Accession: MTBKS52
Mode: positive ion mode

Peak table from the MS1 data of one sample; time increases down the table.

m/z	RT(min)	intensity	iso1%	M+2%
165.993	13.31	1.5e1	-	-
111.526	13.32	3.8e1	-	-
241.890	13.32	2.4e1	-	-
521.225	13.32	8.1e0	-	-
290.618	13.33	2.7e1	-	-
154.975	13.33	1.6e1	-	-
269.183	13.33	1.2e1	-	-
542.183	13.33	1.2e1	-	-
466.275	13.34	4.6e1	-	-
143.964	13.34	4.2e1	-	-
578.201	13.34	2.3e1	-	-
113.965	13.34	2.2e1	-	-
145.963	13.34	1.6e1	-	-
419.255	13.34	8.1e0	-	-
241.895	13.35	1.7e1	-	-
117.967	13.35	1.0e1	-	-
183.967	13.35	8.4e0	-	-
540.196	13.36	2.9e1	-	-
101.076	13.36	2.0e1	-	-
591.098	13.36	1.0e1	-	-
270.104	13.37	3.8e1	-	-
918.521	13.37	1.4e1	-	-
115.970	13.38	2.5e1	-	-
493.181	13.38	2.1e1	-	-
101.510	13.38	1.2e1	-	-
339.317	13.38	1.1e1	-	-
223.996	13.39	1.9e1	-	-
128.960	13.39	1.0e1	-	-
140.957	13.39	9.1e0	-	-
443.343	13.39	2.0e1	-	-
184.991	13.40	5.5e1	-	-
541.200	13.40	3.0e1	-	-
509.279	13.40	1.9e1	-	-
291.615	13.40	1.6e1	-	-
313.902	13.40	8.1e0	-	-
143.966	13.41	4.6e1	-	-
313.281	13.41	1.6e1	-	-
112.521	13.42	2.9e1	-	-
527.449	13.42	9.1e0	-	-
141.990	13.43	3.8e1	-	-
965.542	13.44	2.1e1	-	-
113.969	13.44	1.9e1	-	-
537.192	13.44	1.8e1	-	-
158.967	13.44	1.3e1	-	-
165.993	13.45	1.6e1	-	-
639.148	13.45	1.6e1	-	-
269.977	13.45	1.3e1	-	-
137.973	13.45	1.2e1	-	-
483.286	13.45	5.3e1	-	-
448.261	13.45	3.1e1	-	-
578.208	13.45	1.5e1	-	-
300.990	13.46	1.2e1	-	-
685.128	13.46	9.1e0	-	-
491.173	13.47	2.5e1	-	-
115.967	13.47	2.2e1	-	-
113.965	13.48	2.1e1	-	-
101.015	13.48	8.1e0	-	-
143.965	13.49	5.2e1	-	-
243.893	13.50	3.2e1	-	-
541.189	13.50	2.2e1	-	-
101.077	13.50	1.9e1	-	-
182.974	13.51	3.3e1	-	-
113.020	13.51	3.0e1	-	-
418.251	13.51	2.4e1	-	-
457.234	13.51	1.9e1	-	-
304.986	13.51	1.7e1	-	-
256.927	13.51	1.0e1	-	-
443.338	13.52	2.7e1	-	-
245.888	13.52	1.4e1	-	-
263.245	13.54	3.9e1	-	-
241.893	13.54	1.7e1	-	-
141.966	13.55	4.1e1	-	-
186.988	13.55	3.0e1	-	-
115.969	13.55	2.4e1	-	-
100.016	13.55	1.6e1	-	-
245.239	13.56	1.0e1	-	-
156.992	13.56	1.0e1	-	-
228.952	13.56	8.1e0	-	-
141.989	13.56	3.0e1	-	-
158.962	13.56	1.1e1	-	-
436.273	13.56	1.0e1	-	-
435.257	13.57	3.2e1	-	-
165.995	13.57	1.9e1	-	-
542.197	13.58	1.2e1	-	-
349.143	13.58	9.1e0	-	-
143.964	13.59	4.0e1	-	-
302.982	13.59	2.3e1	-	-
491.172	13.60	2.5e1	-	-
491.278	13.60	2.4e1	-	-
473.285	13.60	1.8e1	-	-
534.295	13.60	1.4e1	-	-
184.993	13.61	5.6e1	-	-
165.991	13.61	2.1e1	-	-
138.981	13.61	1.4e1	-	-
300.987	13.61	1.1e1	-	-
421.354	13.62	1.0e1	-	-
284.913	13.62	1.0e1	-	-
154.967	13.62	1.0e1	-	-
457.251	13.63	2.8e1	-	-
290.614	13.63	2.0e1	-	-
101.511	13.63	1.4e1	-	-
339.295	13.63	1.1e1	-	-
302.988	13.64	3.0e1	-	-
312.268	13.65	5.3e1	-	-
138.978	13.65	1.0e1	-	-
539.201	13.66	5.8e1	-	-
113.969	13.66	2.0e1	-	-
540.192	13.66	1.7e1	-	-
491.294	13.67	2.2e1	-	-
271.099	13.67	1.1e1	-	-
245.241	13.67	9.1e0	-	-
143.966	13.67	5.1e1	-	-
536.204	13.68	1.0e1	-	-
487.375	13.69	1.3e1	-	-
291.616	13.69	1.0e1	-	-
165.996	13.70	1.6e1	-	-
101.514	13.70	1.1e1	-	-
591.111	13.70	1.1e1	-	-
101.014	13.70	8.1e0	-	-
607.270	13.71	1.1e1	-	-
100.017	13.72	2.1e1	-	-
182.966	13.72	3.2e1	-	-
505.260	13.73	3.7e1	-	-
304.987	13.73	1.2e1	-	-
243.895	13.74	3.5e1	-	-
141.963	13.75	3.3e1	-	-
284.916	13.75	1.9e1	-	-
526.449	13.75	1.3e1	-	-
614.515	13.77	9.1e0	-	-
524.379	13.78	3.2e1	-	-
145.960	13.78	2.7e1	-	-
115.970	13.79	2.8e1	-	-
435.252	13.79	2.5e1	-	-
101.011	13.81	9.7e0	-	-
418.250	13.82	2.2e1	-	-
223.994	13.82	2.1e1	24	-
385.302	13.82	1.1e1	-	-
263.246	13.83	2.9e1	-	-
142.998	13.83	1.4e1	-	-
117.965	13.83	1.4e1	-	-
487.369	13.83	1.1e1	-	-
790.584	13.83	1.0e1	-	-
443.334	13.83	1.6e1	-	-
137.966	13.83	1.5e1	-	-
489.177	13.83	9.1e0	-	-
101.075	13.84	2.1e1	-	-
102.128	13.84	9.1e0	-	-
614.507	13.86	1.3e1	-	-
140.960	13.86	8.1e0	-	-
145.959	13.87	2.9e1	-	-
125.972	13.88	1.4e1	-	-
102.133	13.88	8.1e0	-	-
143.967	13.89	5.4e1	-	-
702.528	13.89	1.2e1	-	-
112.522	13.89	3.5e1	-	-
435.260	13.89	1.8e1	-	-
102.096	13.89	9.1e0	-	-
591.086	13.89	8.3e0	-	-
182.971	13.90	5.0e1	-	-
158.967	13.90	8.1e0	-	-
659.535	13.90	8.1e0	-	-
311.265	13.92	1.7e1	-	-
496.411	13.92	9.1e0	-	-
658.515	13.93	1.2e1	-	-
269.967	13.93	8.1e0	-	-
223.993	13.94	2.3e1	-	-
142.999	13.94	1.5e1	-	-
186.985	13.95	4.3e1	-	-
243.895	13.98	4.5e1	-	-
165.997	13.98	1.3e1	-	-
102.131	13.98	1.1e1	-	-
510.453	13.98	1.0e1	-	-
178.991	13.98	8.1e0	-	-
102.093	13.99	1.2e1	-	-
158.971	13.99	1.0e1	-	-
256.926	14.00	1.0e1	-	-
110.022	14.00	2.5e1	-	-
284.914	14.00	2.0e1	-	-
101.009	14.00	9.1e0	-	-
466.434	14.01	1.7e1	-	-
154.972	14.01	1.4e1	-	-
141.001	14.02	3.9e1	-	-
241.892	14.02	2.2e1	-	-
467.272	14.02	1.4e1	-	-
157.002	14.02	8.4e0	-	-
487.355	14.03	1.7e1	-	-
245.230	14.03	8.1e0	-	-
537.210	14.04	2.2e1	-	-
182.191	14.05	9.1e0	-	-
114.024	14.05	9.1e0	-	-
145.959	14.05	2.5e1	-	-
144.988	14.05	1.4e1	-	-
641.132	14.05	1.2e1	-	-
142.992	14.06	1.8e1	-	-
435.268	14.06	1.2e1	-	-
182.966	14.07	4.0e1	-	-
101.073	14.07	2.8e1	-	-
526.430	14.07	1.4e1	-	-
449.253	14.07	1.2e1	-	-
100.019	14.08	1.4e1	-	-
484.290	14.08	1.4e1	-	-
541.190	14.09	4.0e1	-	-
418.254	14.10	1.1e1	-	-
575.419	14.10	1.0e1	-	-
271.105	14.10	4.0e1	-	-
141.003	14.10	3.0e1	-	-
399.316	14.10	1.1e1	-	-
337.151	14.11	4.1e1	-	-
312.266	14.11	2.3e1	-	-
165.993	14.11	1.3e1	-	-
608.602	14.11	8.1e0	-	-
639.126	14.12	2.3e1	-	-
101.514	14.12	9.1e0	-	-
178.994	14.12	8.1e0	-	-
541.198	14.13	5.5e1	-	-
290.614	14.13	3.4e1	-	-
263.242	14.13	2.0e1	-	-
331.297	14.13	8.1e0	-	-
337.159	14.14	3.7e1	-	-
457.236	14.15	1.1e1	-	-
102.095	14.15	9.1e0	-	-
966.535	14.16	1.7e1	60	-
241.893	14.16	1.3e1	-	-
101.013	14.16	9.7e0	-	-
113.968	14.16	1.6e1	-	-
614.516	14.17	1.3e1	-	-
100.016	14.18	1.9e1	-	-
554.461	14.18	8.1e0	-	-
290.614	14.20	3.8e1	-	-
639.142	14.20	3.0e1	-	-
658.522	14.21	2.1e1	-	-
542.195	14.21	1.6e1	-	-
641.120	14.21	1.6e1	-	-
467.447	14.21	8.5e0	-	-
312.269	14.21	2.6e1	-	-
443.347	14.21	1.2e1	-	-
496.432	14.21	1.1e1	-	-
290.620	14.23	2.9e1	-	-
155.001	14.23	9.7e0	-	-
337.281	14.24	3.4e1	-	-
314.280	14.24	3.0e1	-	-
284.930	14.24	2.0e1	-	-
125.974	14.24	9.1e0	-	-
353.330	14.25	8.1e0	-	-
245.887	14.27	2.4e1	-	-
484.289	14.27	1.3e1	-	-
618.427	14.27	1.2e1	-	-
314.287	14.27	4.7e1	-	-
526.442	14.27	2.3e1	-	-
506.271	14.27	1.9e1	-	-
141.989	14.28	3.3e1	-	-
633.432	14.28	3.3e1	-	-
641.138	14.28	1.4e1	-	-
685.158	14.28	8.6e0	-	-
114.022	14.28	8.1e0	-	-
271.105	14.29	3.7e1	-	-
142.992	14.29	2.0e1	-	-
582.242	14.29	1.5e1	-	-
562.518	14.29	1.0e1	-	-
597.432	14.29	9.1e0	-	-
457.240	14.29	8.1e0	-	-
482.420	14.30	2.0e1	-	-
536.186	14.30	1.4e1	-	-
101.012	14.30	1.1e1	-	-
302.986	14.31	4.2e1	-	-
312.276	14.31	2.0e1	-	-
241.897	14.31	1.8e1	-	-
506.477	14.31	1.2e1	-	-
101.077	14.32	2.3e1	-	-
615.407	14.32	2.0e1	-	-
1025.508	14.32	9.1e0	-	-
433.252	14.32	8.1e0	-	-
141.000	14.32	3.8e1	-	-
443.338	14.32	2.2e1	-	-
256.930	14.32	8.1e0	-	-
540.197	14.33	3.5e1	-	-
531.397	14.33	1.6e1	-	-
570.464	14.33	1.3e1	-	-
270.607	14.35	1.7e1	-	-
580.228	14.35	1.6e1	-	-
102.134	14.35	1.4e1	-	-
1021.474	14.35	1.3e1	-	-
715.219	14.35	1.0e1	-	-
543.205	14.36	3.6e1	-	-
141.003	14.36	3.1e1	-	-
449.275	14.37	4.7e1	-	-
508.285	14.37	1.9e1	-	-
464.431	14.37	9.1e0	-	-
291.623	14.38	2.5e1	-	-
337.287	14.38	2.2e1	-	-
304.982	14.38	2.2e1	-	-
101.015	14.38	1.3e1	-	-
622.636	14.38	9.1e0	-	-
575.426	14.38	9.1e0	-	-
138.984	14.39	1.1e1	-	-
378.360	14.40	1.5e1	-	-
270.105	14.41	5.2e1	-	-
540.205	14.41	3.6e1	-	-
582.220	14.41	1.4e1	-	-
508.491	14.41	9.1e0	-	-
292.130	14.41	8.1e0	-	-
378.370	14.42	1.7e1	-	-
640.111	14.42	9.1e0	-	-
574.533	14.42	8.1e0	-	-
367.198	14.43	3.2e1	-	-
486.299	14.43	2.0e1	-	-
101.511	14.43	1.3e1	-	-
435.257	14.43	9.1e0	-	-
128.961	14.43	8.1e0	-	-
186.988	14.43	2.5e1	-	-
101.011	14.43	1.0e1	-	-
145.964	14.44	2.2e1	-	-
315.281	14.44	1.4e1	-	-
271.597	14.44	9.2e0	-	-
271.103	14.45	2.8e1	-	-
536.522	14.46	1.0e1	-	-
241.891	14.47	1.4e1	-	-
715.183	14.47	1.1e1	-	-
245.886	14.48	2.1e1	-	-
508.503	14.48	1.0e1	-	-
156.992	14.49	9.1e0	-	-
313.923	14.49	1.2e1	-	-
102.131	14.49	1.0e1	-	-
302.987	14.50	5.2e1	-	-
967.556	14.50	2.9e1	-	-
291.626	14.50	2.1e1	-	-
540.547	14.50	1.2e1	-	-
117.962	14.50	8.1e0	-	-
270.099	14.51	4.5e1	-	-
483.278	14.51	3.1e1	-	-
338.352	14.51	2.2e1	-	-
606.607	14.51	8.3e0	-	-
449.271	14.52	5.1e1	-	-
115.969	14.52	2.0e1	-	-
518.470	14.52	1.0e1	-	-
140.998	14.53	4.8e1	-	-
641.124	14.53	1.6e1	-	-
143.967	14.54	5.1e1	-	-
186.990	14.54	3.3e1	-	-
145.961	14.54	2.1e1	-	-
508.271	14.54	1.9e1	-	-
101.513	14.54	1.2e1	-	-
552.563	14.54	1.2e1	-	-
110.024	14.55	1.5e1	-	-
223.996	14.56	3.2e1	-	-
101.015	14.56	1.5e1	-	-
241.892	14.56	1.1e1	-	-
682.177	14.56	1.0e1	-	-
625.640	14.56	8.1e0	-	-
100.012	14.57	1.6e1	-	-
534.507	14.57	1.3e1	-	-
352.331	14.58	1.7e1	-	-
114.018	14.58	1.4e1	-	-
506.479	14.58	9.1e0	-	-
504.463	14.58	8.1e0	-	-
448.270	14.59	5.7e1	-	-
506.264	14.59	2.2e1	-	-
142.991	14.59	1.6e1	-	-
183.968	14.59	1.0e1	-	-
182.974	14.60	2.9e1	-	-
566.574	14.60	1.7e1	-	-
257.275	14.60	5.6e1	-	-
483.282	14.60	3.0e1	-	-
304.986	14.60	2.1e1	-	-
290.618	14.60	1.9e1	-	-
165.995	14.60	1.6e1	-	-
512.234	14.60	1.3e1	-	-
662.670	14.60	1.2e1	-	-
315.285	14.61	1.0e1	-	-
115.969	14.62	2.4e1	-	-
486.293	14.62	2.0e1	-	-
184.992	14.63	5.4e1	-	-
967.552	14.63	2.3e1	-	-
271.098	14.63	2.3e1	-	-
641.114	14.63	1.6e1	-	-
582.614	14.63	1.4e1	-	-
490.452	14.63	1.3e1	-	-
550.554	14.63	1.1e1	-	-
507.284	14.64	5.6e1	-	-
737.373	14.64	5.1e1	-	-
112.520	14.64	2.5e1	-	-
524.536	14.64	1.3e1	-	-
696.345	14.64	1.3e1	-	-
570.462	14.64	9.1e0	-	-
738.391	14.65	4.3e1	42	-
367.634	14.65	3.1e1	-	-
388.143	14.65	2.3e1	-	-
270.608	14.65	1.6e1	-	-
687.153	14.65	1.5e1	-	-
368.127	14.65	9.1e0	-	-
636.305	14.65	2.8e1	-	-
102.132	14.65	1.6e1	-	-
300.990	14.65	8.1e0	-	-
682.373	14.66	5.5e1	58	-
113.020	14.66	3.5e1	-	-
291.625	14.66	2.3e1	-	-
739.237	14.66	1.4e1	-	-
256.915	14.66	1.3e1	-	-
536.513	14.66	1.2e1	-	-
674.655	14.66	9.1e0	-	-
